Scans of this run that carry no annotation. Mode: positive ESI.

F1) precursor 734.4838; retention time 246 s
# MZ	I
185.1592	48
183.1624	50
147.1856	13
74.0970	100

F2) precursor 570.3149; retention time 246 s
# MZ	I
241.1201	7
205.1435	10
183.1617	10
134.0522	23
132.0551	100
96.0790	17
74.0971	74

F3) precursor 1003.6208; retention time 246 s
# MZ	I
767.1254	6
625.6938	7
405.2833	6
403.2921	32
401.2932	25
303.3323	10
294.2252	6
292.2274	7
185.1596	27
183.1623	100
147.1856	17
146.9803	5
86.0778	6
74.0971	58

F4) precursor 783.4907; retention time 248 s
# MZ	I
467.8814	5
403.2948	9
401.2915	13
303.3448	10
303.3087	7
292.2264	9
185.1591	13
183.1624	100
147.1854	18
85.8932	4
74.0970	89

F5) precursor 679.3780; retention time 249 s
# MZ	I
352.1821	5
350.1862	7
243.1175	5
241.1203	13
205.1441	19
185.1593	6
183.1621	22
147.1857	5
134.0522	20
132.0552	100
96.0786	9
74.0970	64

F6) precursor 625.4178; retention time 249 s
# MZ	I
185.1593	40
183.1625	26
147.1855	8
74.0971	100

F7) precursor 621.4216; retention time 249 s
# MZ	I
621.4181	75
185.1593	14
183.1623	58
147.1855	9
74.0970	100

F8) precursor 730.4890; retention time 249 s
# MZ	I
292.2282	5
185.1593	18
183.1623	94
147.1858	14
74.0970	100

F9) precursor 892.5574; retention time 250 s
# MZ	I
403.2907	13
401.2940	24
292.2277	7
185.1594	12
183.1624	100
147.1857	13
74.0970	76

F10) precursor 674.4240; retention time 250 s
# MZ	I
220.9996	10
185.1596	19
183.1623	81
147.1857	16
106.9192	4
75.1005	5
74.0970	100

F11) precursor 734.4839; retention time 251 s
# MZ	I
219.1886	5
185.1593	48
184.1653	4
183.1623	52
147.1857	15
74.0970	100

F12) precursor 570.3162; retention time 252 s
# MZ	I
241.1196	7
207.1405	4
205.1439	13
183.1620	12
134.0524	26
132.0551	100
96.0785	11
74.0971	66

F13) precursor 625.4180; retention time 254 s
# MZ	I
185.1595	34
183.1624	25
147.1857	9
74.0971	100

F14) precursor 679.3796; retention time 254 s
# MZ	I
352.1848	7
350.1869	6
303.3232	6
243.1181	6
241.1206	17
205.1446	17
185.1595	5
183.1623	19
134.0526	21
132.0553	100
96.0787	9
74.0971	67

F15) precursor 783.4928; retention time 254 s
# MZ	I
637.2646	5
591.2524	5
447.7962	5
401.2932	9
292.2280	7
185.1591	13
183.1625	100
164.8028	5
147.1855	13
74.0971	88

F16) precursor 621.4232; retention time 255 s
# MZ	I
185.1595	13
183.1624	54
147.1857	11
74.0971	100

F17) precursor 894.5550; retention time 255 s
# MZ	I
405.2884	4
403.2915	22
401.2924	15
303.3105	4
294.2249	7
292.2278	8
185.1592	31
183.1624	100
147.1860	17
74.0971	72

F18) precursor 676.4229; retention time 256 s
# MZ	I
401.0837	7
341.0781	5
185.1596	36
183.1623	69
179.9473	6
147.9160	6
147.1859	21
83.9252	5
83.9159	5
74.0970	100

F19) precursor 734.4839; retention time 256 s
# MZ	I
185.1595	46
183.1624	48
147.1857	12
74.0971	100

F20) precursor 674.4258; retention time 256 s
# MZ	I
324.1599	5
185.1595	17
183.1624	100
147.1855	12
111.8468	4
111.1514	4
74.0971	100

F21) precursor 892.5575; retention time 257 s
# MZ	I
403.2915	14
401.2946	23
303.3383	5
292.2282	11
185.1596	12
183.1624	100
147.1858	14
74.0971	73

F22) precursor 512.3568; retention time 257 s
# MZ	I
185.1596	6
183.1623	22
147.1857	7
74.0970	100

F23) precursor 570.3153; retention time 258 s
# MZ	I
205.1439	11
183.1620	12
134.0525	21
132.0551	100
96.0788	12
74.0970	70

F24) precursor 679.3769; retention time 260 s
# MZ	I
352.1833	7
350.1879	6
303.3319	6
243.1176	5
241.1205	13
205.1442	18
185.1597	6
183.1625	18
134.0521	18
132.0552	100
96.0788	8
74.0971	57

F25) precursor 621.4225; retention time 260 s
# MZ	I
185.1592	12
183.1623	53
147.1857	10
74.0970	100

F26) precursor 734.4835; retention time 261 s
# MZ	I
185.1592	46
183.1624	51
147.1857	11
74.0971	100

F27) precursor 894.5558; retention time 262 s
# MZ	I
405.2898	6
403.2920	27
401.2938	22
294.2260	5
292.2279	8
185.1593	39
183.1625	100
147.1857	18
101.0601	7
74.0971	88

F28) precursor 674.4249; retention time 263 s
# MZ	I
292.2291	5
220.2451	11
185.1590	12
183.1626	54
147.1854	7
117.0914	23
74.0971	60
59.0499	100
57.0342	7

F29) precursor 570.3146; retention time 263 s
# MZ	I
303.3325	5
243.1195	5
241.1199	6
205.1440	15
183.1622	13
134.0521	25
132.0552	100
96.0788	13
74.0970	70

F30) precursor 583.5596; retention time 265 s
# MZ	I
583.5580	12
296.2759	100
295.2802	4
270.2798	13
114.0723	11
57.0707	5

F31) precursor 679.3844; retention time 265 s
# MZ	I
352.1842	9
350.1879	9
243.1182	7
241.1209	15
218.9794	15
205.1451	17
185.1595	8
183.1624	24
169.8590	4
147.1856	6
134.0521	19
132.0552	100
96.0790	9
74.0971	62

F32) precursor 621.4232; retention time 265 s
# MZ	I
185.1594	12
183.1624	53
147.1858	10
74.0971	100

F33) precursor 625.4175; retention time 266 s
# MZ	I
185.1595	37
183.1627	25
147.1856	9
74.0971	100

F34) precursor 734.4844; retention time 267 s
# MZ	I
294.2239	4
185.1594	46
183.1624	49
147.1857	14
74.0971	100

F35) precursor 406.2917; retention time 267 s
# MZ	I
388.2463	28
303.3189	8
289.3145	5
218.8137	34
161.8361	6
128.0318	11
80.9761	6
75.1005	25
74.0971	100
51.0783	6

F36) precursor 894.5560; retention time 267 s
# MZ	I
403.2915	25
401.2942	17
303.3443	5
294.2260	4
292.2282	7
185.1593	34
183.1625	100
147.1856	16
74.0971	79

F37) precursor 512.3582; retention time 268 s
# MZ	I
336.1540	8
185.1600	10
183.1626	24
147.1852	8
74.0971	100

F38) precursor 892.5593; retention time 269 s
# MZ	I
403.2887	9
401.2932	18
303.3254	5
292.2281	8
219.1051	5
219.0787	9
185.1592	17
183.1624	100
147.1862	13
74.0971	69

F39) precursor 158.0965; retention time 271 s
# MZ	I
158.0965	100
148.0187	7
125.0028	75
113.0602	8
106.9923	21
97.0081	25
78.9977	9
72.0815	10

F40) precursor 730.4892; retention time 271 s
# MZ	I
292.2282	5
185.1594	17
183.1624	87
147.1857	13
74.0971	100

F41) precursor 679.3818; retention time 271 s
# MZ	I
352.1851	6
350.1873	5
243.1186	5
241.1212	15
205.1447	15
185.1608	7
183.1628	18
134.0525	19
132.0552	100
96.0788	10
74.0971	66

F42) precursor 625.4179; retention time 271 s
# MZ	I
185.1593	41
183.1623	26
147.1859	9
75.1005	4
74.0971	100

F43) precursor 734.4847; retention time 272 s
# MZ	I
294.2253	4
185.1595	48
184.1656	4
183.1624	53
147.1858	14
74.0971	100

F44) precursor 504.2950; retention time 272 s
# MZ	I
329.1642	9
324.7170	5
266.2091	5
145.0647	4
133.0652	21
74.0971	100
57.0706	10

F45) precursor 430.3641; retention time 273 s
# MZ	I
303.3237	13
240.1972	10
212.2005	15
130.8565	4
86.0970	46
80.9483	8
74.0971	100
61.9878	5
57.0706	11

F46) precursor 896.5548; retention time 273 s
# MZ	I
844.5017	5
751.6796	5
717.5331	5
581.8163	5
481.8423	4
405.2873	16
403.2922	27
401.2948	12
294.2259	5
292.2276	9
185.1595	53
183.1624	100
147.1854	23
125.0364	4
74.0971	82

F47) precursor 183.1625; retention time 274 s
# MZ	I
159.9690	4
155.1180	7
138.1279	5
131.9745	9
113.9640	12
105.0339	14
74.0971	100
72.9377	5
70.0658	5
57.0706	9

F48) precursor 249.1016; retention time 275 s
# MZ	I
249.1024	100
189.0660	66
119.0693	4
118.0655	4
105.0340	35

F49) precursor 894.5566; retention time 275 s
# MZ	I
403.2926	18
401.2935	13
294.2247	5
292.2278	6
185.1592	30
183.1624	100
147.1858	18
74.0971	80

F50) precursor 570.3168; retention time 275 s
# MZ	I
218.1107	22
207.1413	5
205.1436	7
183.1620	17
134.0523	19
132.0552	100
96.0787	8
74.0971	79

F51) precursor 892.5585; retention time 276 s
# MZ	I
403.2909	12
401.2932	19
292.2278	8
185.1589	13
183.1624	100
147.1858	13
74.0971	70

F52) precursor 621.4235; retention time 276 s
# MZ	I
185.1593	13
183.1624	53
147.1857	9
74.0971	100

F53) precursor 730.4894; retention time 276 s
# MZ	I
292.2278	4
185.1594	15
183.1624	82
147.1857	14
74.0971	100

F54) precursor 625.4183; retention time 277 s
# MZ	I
220.9241	5
185.1594	38
183.1624	25
147.1860	9
74.0971	100

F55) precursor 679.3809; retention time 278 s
# MZ	I
352.1848	6
350.1888	7
243.1187	6
241.1210	11
205.1450	15
185.1593	5
183.1623	21
147.1858	5
134.0527	16
132.0552	100
96.0787	8
74.0971	58

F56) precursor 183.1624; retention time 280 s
# MZ	I
159.9690	5
155.1179	7
138.1278	4
131.9745	7
113.9641	13
74.0971	100
72.9378	5
70.0658	5
57.0706	10

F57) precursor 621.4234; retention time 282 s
# MZ	I
185.1594	14
183.1624	58
147.1857	12
74.0971	100

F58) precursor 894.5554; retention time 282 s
# MZ	I
405.2895	6
403.2902	25
401.2935	13
292.2279	9
220.0993	8
185.1593	32
183.1625	100
147.1853	13
74.0971	81

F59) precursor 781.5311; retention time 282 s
# MZ	I
781.5291	100
635.8854	2
401.2914	3
228.7493	2
183.1622	17
74.0972	15

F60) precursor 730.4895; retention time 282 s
# MZ	I
292.2282	4
185.1595	17
183.1625	86
147.1859	14
74.0971	100

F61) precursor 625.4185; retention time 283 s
# MZ	I
303.3340	5
185.1594	32
183.1627	21
147.1856	8
74.0971	100

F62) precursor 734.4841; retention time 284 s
# MZ	I
185.1594	47
183.1625	45
147.1858	13
117.0911	8
74.0971	100
60.0532	5
59.0499	38

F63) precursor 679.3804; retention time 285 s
# MZ	I
632.7132	4
505.3720	5
350.1875	8
303.3210	6
243.1181	10
241.1206	12
205.1439	14
185.1592	11
183.1623	23
147.1861	5
134.0523	24
132.0551	100
96.0790	12
75.1006	4
74.0971	69

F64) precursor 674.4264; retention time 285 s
# MZ	I
529.1782	5
432.9935	5
332.3895	5
185.1591	12
183.1627	74
147.1857	9
74.0971	100
70.0657	7

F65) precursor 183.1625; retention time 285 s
# MZ	I
159.9696	5
155.1182	7
138.1277	5
131.9745	11
113.9641	17
74.0971	100
72.9378	6
70.0659	5
57.0707	9

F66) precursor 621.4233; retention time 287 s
# MZ	I
185.1593	13
183.1624	53
147.1856	9
74.0971	100

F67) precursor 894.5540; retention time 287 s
# MZ	I
403.2892	19
401.2933	11
294.2202	5
292.2271	8
185.1593	27
184.1668	6
183.1622	100
147.1856	17
74.0970	89

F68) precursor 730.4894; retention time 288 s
# MZ	I
292.2276	4
185.1593	16
183.1623	79
147.1857	12
74.0970	100

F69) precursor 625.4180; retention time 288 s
# MZ	I
220.9963	7
185.1594	35
183.1625	22
147.1852	8
75.1002	5
74.0971	100
59.0498	5

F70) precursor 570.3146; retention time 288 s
# MZ	I
300.2921	4
241.1199	8
205.1450	9
183.1622	12
175.7950	4
134.0524	18
132.0552	100
96.0789	11
74.0971	84
55.0007	4

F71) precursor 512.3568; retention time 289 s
# MZ	I
219.0402	10
185.1596	6
183.1620	19
147.1857	5
74.0971	100

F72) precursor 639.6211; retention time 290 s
# MZ	I
639.6207	16
324.3070	100
323.3094	4
298.3107	12
114.0724	31
85.1017	12
71.0862	19
57.0706	22

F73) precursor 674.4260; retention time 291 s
# MZ	I
303.3122	6
218.0179	37
200.0925	5
199.1695	26
185.1608	9
183.1626	69
147.1850	14
89.0596	6
84.0192	6
80.9481	7
76.0620	5
74.0971	100
63.9756	6

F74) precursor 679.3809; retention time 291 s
# MZ	I
352.1831	5
350.1871	8
243.1173	7
241.1209	12
205.1445	14
185.1603	5
183.1631	21
147.1857	5
134.0523	17
132.0553	100
96.0787	8
74.0971	57

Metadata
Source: Bacillus subtilis
Run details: treatment: sulfadimethoxine
Project: ChemProp2-Xenobiotic Metabolism
